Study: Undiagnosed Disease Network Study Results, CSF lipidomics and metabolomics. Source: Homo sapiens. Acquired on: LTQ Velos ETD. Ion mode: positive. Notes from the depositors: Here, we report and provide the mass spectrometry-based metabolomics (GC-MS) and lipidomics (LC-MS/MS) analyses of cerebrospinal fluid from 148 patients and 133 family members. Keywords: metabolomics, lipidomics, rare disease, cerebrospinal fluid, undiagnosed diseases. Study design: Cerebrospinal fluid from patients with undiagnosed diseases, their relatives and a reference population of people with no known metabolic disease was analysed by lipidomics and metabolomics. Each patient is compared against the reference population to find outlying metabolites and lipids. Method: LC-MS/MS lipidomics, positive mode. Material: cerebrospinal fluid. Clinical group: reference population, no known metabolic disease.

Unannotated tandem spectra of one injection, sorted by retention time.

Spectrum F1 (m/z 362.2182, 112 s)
ms2 = [(97.1214, 12), (99.0270, 14), (101.1202, 5), (111.0777, 8), (115.1209, 7), (123.1228, 10), (139.1674, 4), (141.0498, 5), (151.1508, 3), (157.0936, 6), (169.0615, 6), (171.2122, 3), (215.1937, 4), (223.0871, 3), (275.2202, 5), (277.0412, 5), (285.2038, 3), (287.0562, 5), (299.1941, 8), (302.2276, 6), (303.0813, 8), (305.0784, 4), (316.1397, 4), (320.7848, 3), (327.1510, 26), (333.2107, 4), (344.1594, 30), (345.1253, 100)]

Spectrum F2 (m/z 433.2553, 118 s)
ms2 = [(127.1502, 22), (137.1728, 11), (141.1673, 22), (181.1962, 9), (191.0986, 12), (211.0540, 10), (273.0611, 9), (275.1284, 18), (289.1767, 16), (313.1874, 18), (319.1806, 12), (320.9312, 35), (322.9480, 18), (345.1812, 32), (348.7984, 22), (356.0820, 9), (371.1950, 18), (373.1646, 30), (374.0569, 10), (375.1157, 37), (387.3046, 24), (389.1405, 23), (397.2508, 32), (398.2258, 15), (401.1250, 11), (405.3384, 10), (415.1326, 100), (416.2864, 85)]

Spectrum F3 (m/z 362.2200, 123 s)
ms2 = [(95.0635, 4), (97.0816, 8), (99.1026, 13), (101.0741, 5), (109.0437, 4), (113.0337, 10), (115.0140, 4), (123.0334, 12), (141.0234, 7), (149.0870, 4), (157.0186, 5), (201.1821, 4), (232.0950, 5), (275.1851, 6), (276.8658, 6), (285.1088, 8), (295.1826, 4), (298.7876, 3), (302.1086, 6), (303.2715, 5), (304.1799, 4), (316.0906, 5), (318.0583, 4), (318.9873, 4), (326.1802, 4), (327.1750, 23), (344.2257, 22), (345.1761, 100)]

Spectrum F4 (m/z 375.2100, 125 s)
ms2 = [(205.1492, 4), (211.1372, 4), (219.1038, 4), (247.2557, 5), (251.2124, 4), (257.0408, 7), (270.3060, 8), (271.1400, 4), (273.1579, 18), (277.0693, 8), (287.2097, 8), (291.1557, 4), (293.3083, 6), (298.1884, 9), (301.1202, 13), (302.8682, 5), (315.1124, 19), (317.1135, 15), (319.2248, 17), (329.2242, 8), (331.1646, 19), (339.3761, 9), (340.2245, 10), (341.1331, 4), (347.1703, 12), (357.1581, 100), (358.2494, 46), (359.2218, 5)]

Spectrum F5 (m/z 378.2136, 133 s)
ms2 = [(97.0904, 7), (99.0907, 7), (101.1407, 7), (111.1426, 5), (113.0863, 5), (115.1082, 9), (141.1031, 8), (165.1501, 4), (259.1877, 6), (290.0080, 7), (295.2152, 8), (297.2411, 7), (315.0614, 8), (318.2343, 8), (320.2523, 8), (325.2716, 8), (332.2115, 7), (333.2485, 8), (334.2149, 5), (342.1680, 8), (343.1600, 25), (346.3026, 10), (354.8451, 6), (359.3782, 10), (360.2910, 64), (361.1501, 52), (369.4435, 100), (370.2487, 12)]

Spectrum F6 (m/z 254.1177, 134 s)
ms2 = [(136.9223, 13), (137.0467, 15), (194.0829, 47), (195.1865, 87), (208.0963, 12), (211.1087, 100), (236.0894, 24), (236.1260, 16), (236.1617, 13), (237.0864, 12)]

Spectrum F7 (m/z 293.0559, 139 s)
ms2 = [(197.0786, 33), (215.0403, 92), (243.0196, 14), (261.0063, 100), (275.0151, 60)]

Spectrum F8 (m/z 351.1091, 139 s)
ms2 = [(141.1551, 9), (171.2180, 33), (172.0861, 9), (193.1721, 15), (201.2281, 12), (210.0819, 62), (211.2342, 26), (218.2315, 27), (219.1790, 11), (230.2001, 7), (238.2939, 7), (239.0116, 6), (249.1702, 8), (250.1573, 9), (264.2456, 6), (284.3017, 8), (291.2672, 26), (293.1625, 46), (298.8997, 8), (305.3597, 14), (308.1895, 41), (319.1965, 14), (321.7309, 7), (323.2268, 11), (332.3824, 40), (333.2410, 100), (334.1396, 7), (342.0814, 8)]

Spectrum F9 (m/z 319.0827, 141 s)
ms2 = [(109.0635, 10), (133.1089, 11), (155.1949, 13), (157.0941, 16), (158.0825, 12), (185.1628, 7), (187.1476, 10), (199.2067, 8), (205.1849, 12), (212.2056, 8), (214.1183, 13), (218.1351, 9), (223.0894, 8), (231.2349, 10), (243.1314, 9), (243.9057, 17), (259.1270, 28), (261.2137, 15), (271.3190, 10), (273.2769, 29), (276.1823, 12), (283.1665, 38), (283.8926, 13), (289.1786, 9), (299.1511, 12), (300.2704, 16), (301.1411, 100), (302.1983, 88)]

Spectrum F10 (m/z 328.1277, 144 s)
ms2 = [(114.0558, 4), (133.1091, 32), (134.0046, 20), (177.1743, 10), (178.2165, 11), (221.0838, 7), (222.1242, 10), (239.2330, 4), (240.1253, 13), (268.0346, 4), (283.2635, 10), (293.1623, 7), (296.2026, 4), (310.1759, 19), (311.1872, 100), (319.3238, 5)]

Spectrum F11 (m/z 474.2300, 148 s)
ms2 = [(123.0512, 7), (182.0943, 5), (216.0935, 66), (255.2130, 6), (260.1066, 71), (298.1308, 8), (310.9747, 4), (327.1017, 5), (342.2013, 9), (361.1812, 20), (371.1737, 15), (385.1674, 7), (386.1363, 7), (392.0016, 8), (393.1120, 7), (395.1799, 4), (400.1744, 4), (413.2233, 6), (414.1540, 12), (415.1750, 10), (430.1012, 5), (439.1892, 30), (442.1505, 8), (456.4823, 20), (457.2828, 100), (465.1743, 28), (465.9052, 32), (468.2281, 5)]

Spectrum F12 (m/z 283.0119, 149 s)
ms2 = [(89.0712, 31), (133.1514, 100), (136.1302, 4), (177.0910, 89), (195.1233, 17), (205.0693, 7), (221.1686, 14), (223.1036, 25), (239.1587, 11), (251.0833, 13), (265.2979, 42), (266.1780, 8)]

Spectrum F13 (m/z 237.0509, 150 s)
ms2 = [(113.0452, 4), (118.9968, 21), (131.0644, 6), (173.0892, 18), (177.1675, 6), (179.1335, 5), (191.2324, 7), (205.0343, 100), (209.2259, 4), (219.1909, 24), (220.1218, 3)]

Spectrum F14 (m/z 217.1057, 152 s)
ms2 = [(115.0645, 2), (116.9259, 1), (121.1555, 3), (129.0302, 1), (132.8643, 3), (135.0126, 1), (142.1847, 1), (144.0257, 2), (153.1219, 5), (154.0763, 1), (155.0396, 7), (156.1411, 1), (158.1837, 1), (161.1109, 4), (172.1384, 1), (173.0767, 7), (176.0825, 1), (181.0914, 6), (185.1047, 7), (186.1143, 2), (187.1306, 1), (189.1808, 2), (199.1234, 24), (200.1511, 6), (217.1043, 100)]

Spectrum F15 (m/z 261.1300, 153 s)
ms2 = [(164.9657, 3), (183.0219, 100), (197.1024, 7), (225.0925, 17), (228.9800, 91), (243.0962, 8)]

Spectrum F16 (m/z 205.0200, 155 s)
ms2 = [(97.1221, 4), (105.0222, 5), (121.1308, 4), (123.0666, 3), (130.1708, 3), (131.0970, 34), (141.1481, 7), (145.0681, 8), (147.1082, 16), (149.0234, 16), (159.1529, 5), (160.1510, 16), (167.1564, 12), (172.0667, 100), (173.0860, 50), (177.0862, 9), (187.1902, 37), (188.1431, 72), (190.1861, 3)]

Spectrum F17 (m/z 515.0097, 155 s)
ms2 = [(104.9926, 33), (186.9962, 100), (268.9997, 50)]

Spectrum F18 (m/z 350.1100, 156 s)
ms2 = [(136.0406, 13), (207.1059, 8), (209.1804, 4), (210.1825, 24), (218.1357, 4), (237.0257, 100), (268.0540, 5), (268.9911, 20), (289.3235, 3), (304.3577, 3), (318.2925, 6), (332.3326, 10)]

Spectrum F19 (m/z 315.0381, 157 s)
ms2 = [(170.1425, 3), (219.1212, 2), (233.2444, 2), (282.9728, 50), (315.0421, 100)]

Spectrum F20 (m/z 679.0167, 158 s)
ms2 = [(104.9925, 12), (186.9962, 49), (268.9995, 100)]

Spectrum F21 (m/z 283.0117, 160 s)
ms2 = [(89.0625, 53), (133.1059, 100), (140.1658, 10), (153.1092, 4), (166.1388, 8), (167.9302, 5), (177.1236, 70), (178.1069, 5), (179.1637, 10), (181.0892, 6), (186.9184, 7), (193.0684, 8), (195.1709, 30), (201.0958, 19), (207.0817, 10), (208.2039, 25), (209.2267, 31), (213.1641, 10), (219.0753, 8), (221.2114, 8), (223.0754, 67), (225.1266, 6), (239.1626, 12), (240.2836, 7), (247.2265, 11), (251.2006, 17), (265.0966, 70), (266.2057, 6)]

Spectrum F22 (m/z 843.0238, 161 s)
ms2 = [(515.0291, 17), (597.0176, 5), (678.4081, 15), (679.0639, 100), (760.9961, 42)]

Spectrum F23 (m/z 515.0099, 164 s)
ms2 = [(104.9926, 33), (186.9963, 100), (268.9998, 48)]

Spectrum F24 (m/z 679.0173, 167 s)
ms2 = [(104.9924, 11), (186.9960, 49), (268.9995, 100)]

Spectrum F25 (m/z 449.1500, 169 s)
ms2 = [(260.9934, 4), (337.0253, 29), (393.0881, 100), (449.1479, 14)]

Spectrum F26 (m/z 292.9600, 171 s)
ms2 = [(128.9539, 100), (149.0239, 3)]

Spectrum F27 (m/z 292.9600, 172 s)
ms2 = [(101.1381, 15), (123.1246, 11), (128.8829, 97), (149.1236, 12), (163.1026, 5), (165.1720, 6), (177.1003, 4), (179.0936, 5), (193.1067, 5), (197.0985, 8), (203.2024, 17), (205.2208, 10), (207.1282, 5), (211.1217, 9), (215.1568, 17), (217.1337, 7), (221.1992, 7), (231.2386, 5), (233.1656, 36), (235.0846, 20), (237.1591, 11), (247.1942, 7), (249.1170, 7), (250.2911, 13), (257.1391, 12), (261.2217, 22), (275.0830, 100), (276.1753, 7)]

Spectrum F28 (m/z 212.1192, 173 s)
ms2 = [(94.0968, 83), (100.0407, 13), (123.0946, 5), (124.9903, 12), (129.1379, 7), (133.0349, 6), (138.0775, 11), (148.1896, 12), (153.1599, 28), (154.1400, 9), (167.0394, 9), (168.1642, 5), (175.9001, 5), (180.1052, 7), (183.1082, 30), (184.1918, 14), (193.1528, 65), (194.1518, 100), (195.1627, 39)]

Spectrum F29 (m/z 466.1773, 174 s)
ms2 = [(128.9539, 16), (337.0253, 21), (393.0880, 100), (437.1943, 3), (449.1490, 5), (466.1774, 8)]

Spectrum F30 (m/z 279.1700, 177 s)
ms2 = [(146.0640, 100), (174.1496, 14)]

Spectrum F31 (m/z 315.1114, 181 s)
ms2 = [(123.0684, 3), (137.1286, 4), (153.1535, 4), (159.0716, 4), (165.1993, 4), (169.1740, 5), (171.1534, 6), (182.0982, 4), (183.0883, 6), (187.1368, 24), (215.1774, 4), (216.1713, 26), (217.1929, 30), (227.1378, 4), (229.1677, 5), (245.2079, 8), (251.2449, 6), (255.1575, 29), (256.0998, 6), (257.1064, 5), (269.1284, 15), (271.2604, 6), (273.1747, 17), (279.1717, 18), (283.1277, 36), (287.2355, 12), (297.1089, 100), (298.1495, 15)]

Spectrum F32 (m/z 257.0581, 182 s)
ms2 = [(131.0769, 4), (159.0775, 100), (211.1901, 6), (239.1772, 21)]

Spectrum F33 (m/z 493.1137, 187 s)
ms2 = [(285.2147, 11), (323.1633, 11), (335.1516, 8), (337.1256, 8), (373.3301, 10), (375.0783, 10), (391.2415, 40), (393.3819, 24), (405.1007, 11), (408.1831, 10), (411.1856, 10), (419.2536, 15), (433.2085, 43), (434.5102, 11), (435.3397, 33), (437.2589, 33), (446.3619, 12), (447.3213, 16), (448.4473, 10), (449.2670, 11), (450.4777, 10), (456.2423, 10), (457.3405, 33), (458.2594, 12), (461.2930, 28), (474.3844, 58), (475.3085, 100), (476.2907, 12)]

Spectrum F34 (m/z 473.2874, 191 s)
ms2 = [(184.1942, 4), (302.1647, 8), (333.1989, 17), (373.2104, 100), (417.2329, 6), (426.3164, 18), (455.2617, 5)]

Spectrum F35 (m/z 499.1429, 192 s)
ms2 = [(189.0318, 22), (198.9929, 17), (213.0087, 6), (245.0947, 30), (387.0174, 30), (443.0803, 100), (499.1426, 9)]

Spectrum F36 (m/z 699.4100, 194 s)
ms2 = [(202.1329, 11), (216.0851, 39), (284.1481, 100), (298.1842, 95), (383.2581, 5), (402.2329, 22), (416.1834, 10), (459.3137, 5), (485.2775, 56), (499.3018, 82), (500.2570, 4), (525.4006, 5), (567.4356, 28), (569.2701, 3), (581.4202, 28), (599.3922, 62), (600.3409, 4), (611.4297, 5), (613.9788, 4), (639.2872, 12), (640.2460, 5), (641.1694, 4), (655.2814, 6), (661.0431, 5), (667.3187, 7), (669.2821, 3), (681.4355, 15), (682.3543, 4)]

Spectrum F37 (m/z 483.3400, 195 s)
ms2 = [(184.1703, 37), (285.1819, 3), (385.2712, 100)]

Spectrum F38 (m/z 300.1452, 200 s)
ms2 = [(86.0958, 100), (114.1238, 4), (133.1338, 3), (166.0284, 3), (167.1388, 3), (169.1966, 8), (184.2311, 4), (211.1153, 5), (212.1385, 11), (215.1844, 4), (226.1857, 7), (227.1276, 3), (239.1145, 3), (240.2859, 6), (241.2467, 4), (242.2426, 4), (255.2413, 7), (256.2657, 5), (257.1872, 5), (258.0894, 5), (264.1548, 5), (268.2890, 26), (269.2307, 34), (272.1482, 4), (282.2315, 46), (283.1952, 64)]

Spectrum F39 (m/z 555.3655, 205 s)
ms2 = [(166.1421, 4), (216.0654, 18), (298.1497, 64), (341.1728, 17), (423.2830, 100)]

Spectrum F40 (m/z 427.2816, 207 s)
ms2 = [(123.0828, 6), (140.0679, 16), (185.0961, 3), (258.1285, 45), (315.1302, 15), (367.1596, 3), (380.2216, 100), (380.9709, 5), (409.1744, 10), (410.2286, 4)]

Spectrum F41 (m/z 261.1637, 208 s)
ms2 = [(146.0263, 100), (201.1269, 3), (243.2805, 8)]

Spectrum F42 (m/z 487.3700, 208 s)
ms2 = [(102.0915, 10), (103.0946, 2), (184.1702, 26), (185.1737, 17), (186.1767, 1), (302.1966, 3), (303.2013, 5), (346.2421, 3), (385.2686, 1), (386.2741, 6), (387.2797, 2), (487.3660, 100)]

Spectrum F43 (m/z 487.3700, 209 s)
ms2 = [(184.1682, 100), (185.1606, 80), (186.1428, 8), (302.1517, 7), (303.2143, 11), (385.2725, 6), (386.2902, 18), (387.2700, 5), (431.0745, 5)]

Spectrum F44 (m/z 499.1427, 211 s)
ms2 = [(189.0319, 26), (198.9930, 20), (245.0948, 35), (387.0175, 32), (443.0805, 100), (499.1429, 8)]

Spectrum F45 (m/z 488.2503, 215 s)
ms2 = [(123.1017, 6), (216.1102, 80), (274.0983, 100), (298.1809, 8), (356.1873, 6), (471.3074, 20), (482.1574, 8), (488.2495, 28)]

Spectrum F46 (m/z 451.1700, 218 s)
ms2 = [(165.0318, 10), (191.1073, 3), (231.0789, 5), (313.1215, 3), (321.0301, 3), (331.1317, 67), (339.0404, 11), (369.1837, 7), (377.0929, 30), (387.1948, 61), (395.1032, 100), (433.1552, 51), (451.1642, 70)]

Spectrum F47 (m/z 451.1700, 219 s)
ms2 = [(191.0914, 3), (331.1328, 4), (377.1187, 3), (387.1302, 50), (395.0760, 100), (433.1348, 54), (451.1726, 11)]

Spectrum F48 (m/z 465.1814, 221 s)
ms2 = [(331.1226, 4), (377.0465, 3), (387.1712, 63), (408.3386, 4), (409.1100, 46), (433.1120, 100)]

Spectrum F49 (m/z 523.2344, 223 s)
ms2 = [(275.0465, 4), (311.1063, 4), (333.1732, 4), (351.1749, 7), (365.2094, 4), (391.1256, 4), (403.2489, 3), (409.0305, 4), (421.2890, 6), (423.1903, 3), (433.3329, 5), (435.1262, 7), (449.1891, 4), (451.3198, 5), (461.4440, 5), (462.4504, 4), (463.1065, 29), (465.1208, 100), (467.3407, 7), (477.3023, 4), (479.2562, 7), (487.3863, 4), (491.1979, 7), (492.1949, 3), (495.2673, 4), (505.1750, 42), (506.1944, 20), (514.4477, 4)]

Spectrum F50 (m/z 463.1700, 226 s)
ms2 = [(275.0091, 17), (351.0406, 19), (407.1036, 100), (463.1692, 52)]

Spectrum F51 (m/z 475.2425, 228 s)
ms2 = [(181.1676, 9), (197.1288, 17), (253.1125, 10), (271.1205, 7), (288.7722, 7), (343.1227, 7), (355.2610, 11), (385.1745, 7), (387.1781, 16), (397.4174, 10), (399.3551, 7), (401.1071, 12), (413.4679, 8), (414.4802, 8), (415.2774, 37), (416.0991, 14), (417.1531, 26), (418.1819, 18), (419.0925, 78), (420.1740, 19), (431.1185, 11), (432.4131, 8), (439.2504, 23), (440.3022, 12), (443.2498, 10), (457.1563, 100), (458.1761, 38), (469.0400, 10)]
